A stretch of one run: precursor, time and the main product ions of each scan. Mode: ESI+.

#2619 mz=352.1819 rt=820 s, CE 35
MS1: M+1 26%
|MZ|RA|
|:---|:---|
|74.0970|1000|
|201.0461|37|
|219.0566|121|
|279.0927|842|

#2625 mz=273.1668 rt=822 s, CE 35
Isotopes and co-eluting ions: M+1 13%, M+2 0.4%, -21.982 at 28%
|MZ|RA|
|:---|:---|
|54.9642|9|
|62.0481|9|
|91.8613|23|
|91.8640|21|
|107.0739|9|
|170.9842|10|
|196.1900|11|
|273.1666|1000|

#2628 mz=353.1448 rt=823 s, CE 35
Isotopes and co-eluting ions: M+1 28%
|MZ|RA|
|:---|:---|
|74.0971|382|
|75.1004|56|
|91.0547|220|
|91.8617|18|
|185.0513|26|
|279.0929|216|
|280.0962|228|
|293.0718|17|
|294.0800|80|
|353.1447|1000|

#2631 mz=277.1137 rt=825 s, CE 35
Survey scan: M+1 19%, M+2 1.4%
|MZ|RA|
|:---|:---|
|76.0740|8|
|91.8620|20|
|110.9906|6|
|118.9727|7|
|159.0692|9|
|208.0585|8|
|217.0409|57|
|240.0561|7|
|248.1592|8|
|277.1135|1000|

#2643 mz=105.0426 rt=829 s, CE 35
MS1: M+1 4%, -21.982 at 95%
|MZ|RA|
|:---|:---|
|54.8969|164|
|54.9554|254|
|61.0849|241|
|62.0089|163|
|62.0407|185|
|64.0164|1000|
|78.9927|194|
|91.8620|701|
|93.9557|217|
|94.1077|197|

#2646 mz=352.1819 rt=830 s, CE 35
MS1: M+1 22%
|MZ|RA|
|:---|:---|
|74.0971|1000|
|91.8618|42|
|201.0462|34|
|219.0567|175|
|279.0929|625|

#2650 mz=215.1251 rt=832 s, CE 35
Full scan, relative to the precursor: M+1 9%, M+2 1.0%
|MZ|RA|
|:---|:---|
|61.9453|30|
|62.0319|42|
|62.0898|30|
|91.8614|82|
|91.8641|79|
|147.9933|39|
|156.0967|32|
|158.8291|43|
|165.2128|31|
|215.1252|1000|

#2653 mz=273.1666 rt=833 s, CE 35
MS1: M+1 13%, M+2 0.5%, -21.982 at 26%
|MZ|RA|
|:---|:---|
|91.8624|16|
|134.0764|6|
|158.9318|5|
|171.1208|5|
|200.0899|6|
|203.8337|6|
|225.8474|5|
|273.1667|1000|

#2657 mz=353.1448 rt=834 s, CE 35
|MZ|RA|
|:---|:---|
|74.0970|427|
|75.1003|48|
|91.0547|150|
|91.8622|24|
|185.0515|31|
|219.0568|21|
|279.0929|222|
|280.0964|216|
|294.0795|65|
|353.1448|1000|

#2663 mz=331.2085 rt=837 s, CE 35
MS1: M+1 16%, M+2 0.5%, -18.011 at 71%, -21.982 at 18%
|MZ|RA|
|:---|:---|
|53.9720|19|
|91.8617|44|
|91.8641|31|
|92.0112|21|
|196.1544|23|
|243.8724|22|
|272.2079|22|
|317.7575|25|
|331.2083|1000|

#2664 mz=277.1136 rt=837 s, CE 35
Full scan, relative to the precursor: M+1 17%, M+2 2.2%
|MZ|RA|
|:---|:---|
|217.0410|6|
|277.1136|1000|

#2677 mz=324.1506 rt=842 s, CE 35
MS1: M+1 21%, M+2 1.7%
|MZ|RA|
|:---|:---|
|91.8618|35|
|201.0461|88|
|219.0567|389|
|279.0929|1000|

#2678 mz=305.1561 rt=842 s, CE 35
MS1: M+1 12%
|MZ|RA|
|:---|:---|
|54.9550|81|
|58.0658|114|
|91.0548|285|
|173.1805|91|
|188.8133|80|
|216.1322|92|
|231.1384|93|
|248.1951|109|
|303.2462|76|
|305.1568|1000|

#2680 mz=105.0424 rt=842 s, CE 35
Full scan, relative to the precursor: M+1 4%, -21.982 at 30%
|MZ|RA|
|:---|:---|
|61.8918|953|
|62.0333|829|
|79.8781|1000|
|91.8611|901|

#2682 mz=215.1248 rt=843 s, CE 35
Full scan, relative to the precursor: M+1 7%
|MZ|RA|
|:---|:---|
|53.9188|19|
|84.9303|26|
|91.8621|76|
|110.1270|28|
|110.1466|22|
|131.0024|23|
|192.7938|27|
|215.1251|1000|

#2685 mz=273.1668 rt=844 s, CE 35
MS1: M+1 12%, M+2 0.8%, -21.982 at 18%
|MZ|RA|
|:---|:---|
|58.0266|6|
|73.9829|6|
|91.8629|18|
|142.1595|6|
|145.8109|6|
|152.0132|7|
|273.1667|1000|

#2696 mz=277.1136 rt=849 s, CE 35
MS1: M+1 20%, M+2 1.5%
|MZ|RA|
|:---|:---|
|217.0410|19|
|277.1136|1000|

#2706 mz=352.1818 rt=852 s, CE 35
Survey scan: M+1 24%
|MZ|RA|
|:---|:---|
|74.0970|1000|
|201.0460|40|
|219.0566|124|
|279.0928|844|

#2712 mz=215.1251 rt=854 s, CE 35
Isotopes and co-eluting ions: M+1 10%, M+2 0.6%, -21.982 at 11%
|MZ|RA|
|:---|:---|
|54.9636|19|
|62.0418|14|
|69.0196|14|
|112.9122|14|
|158.8129|15|
|162.1574|15|
|175.8997|15|
|196.2437|18|
|200.1156|15|
|215.1251|1000|

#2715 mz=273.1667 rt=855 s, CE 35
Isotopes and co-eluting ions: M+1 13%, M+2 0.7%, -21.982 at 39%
|MZ|RA|
|:---|:---|
|273.1353|8|
|273.1421|5|
|273.1666|1000|
|273.1977|8|

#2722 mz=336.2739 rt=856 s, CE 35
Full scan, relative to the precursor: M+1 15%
|MZ|RA|
|:---|:---|
|57.0342|743|
|59.0610|652|
|61.9915|299|
|71.0862|295|
|85.1017|294|
|91.8630|1000|
|103.0756|421|
|110.0335|302|
|157.1222|417|
|291.2164|601|

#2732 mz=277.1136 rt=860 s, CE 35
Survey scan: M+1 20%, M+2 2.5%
|MZ|RA|
|:---|:---|
|55.0438|8|
|55.0537|8|
|55.8980|8|
|93.9779|7|
|196.0045|9|
|196.0141|12|
|217.0411|42|
|248.1789|10|
|277.1136|1000|

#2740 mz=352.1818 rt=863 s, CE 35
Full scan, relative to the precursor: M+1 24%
|MZ|RA|
|:---|:---|
|74.0970|1000|
|91.8626|33|
|219.0567|81|
|279.0928|824|

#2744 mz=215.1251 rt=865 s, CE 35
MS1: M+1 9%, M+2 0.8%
|MZ|RA|
|:---|:---|
|54.9714|5|
|81.0918|5|
|91.8620|10|
|151.8763|6|
|160.1592|7|
|196.0214|8|
|196.1819|5|
|215.1251|1000|

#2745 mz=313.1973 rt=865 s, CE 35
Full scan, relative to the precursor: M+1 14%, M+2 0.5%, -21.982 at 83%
|MZ|RA|
|:---|:---|
|78.0032|27|
|80.8966|40|
|91.8613|53|
|91.8639|64|
|169.1384|29|
|184.0968|29|
|196.1413|30|
|232.0698|28|
|271.1509|72|
|313.1978|1000|

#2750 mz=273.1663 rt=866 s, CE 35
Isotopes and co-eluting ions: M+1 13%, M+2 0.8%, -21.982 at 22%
|MZ|RA|
|:---|:---|
|91.8618|10|
|196.1533|5|
|214.9329|6|
|273.1667|1000|

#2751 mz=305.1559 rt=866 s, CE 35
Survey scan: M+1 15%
|MZ|RA|
|:---|:---|
|54.9800|54|
|58.0659|78|
|80.9951|56|
|87.8881|64|
|91.0546|333|
|93.8734|53|
|94.0391|74|
|212.2370|115|
|300.0488|61|
|305.1567|1000|

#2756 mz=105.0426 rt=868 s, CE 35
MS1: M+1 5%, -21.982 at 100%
|MZ|RA|
|:---|:---|
|61.0848|643|
|64.0164|1000|
|77.0562|582|
|81.0035|692|

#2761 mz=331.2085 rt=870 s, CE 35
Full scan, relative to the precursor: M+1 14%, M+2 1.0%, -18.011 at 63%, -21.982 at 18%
|MZ|RA|
|:---|:---|
|54.9568|5|
|72.9447|5|
|146.0350|5|
|197.2456|6|
|248.3061|6|
|307.2468|5|
|331.2084|1000|

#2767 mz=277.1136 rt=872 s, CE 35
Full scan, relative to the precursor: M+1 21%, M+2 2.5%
|MZ|RA|
|:---|:---|
|93.9728|18|
|103.0987|16|
|109.8910|18|
|110.0299|19|
|146.0861|16|
|277.1137|1000|

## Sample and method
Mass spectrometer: Thermo Q Exactive Orbitrap
Run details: run type: blank
Title: Metabolomic analysis of Axon Regeneration in Xenopus laevis Retina
Repository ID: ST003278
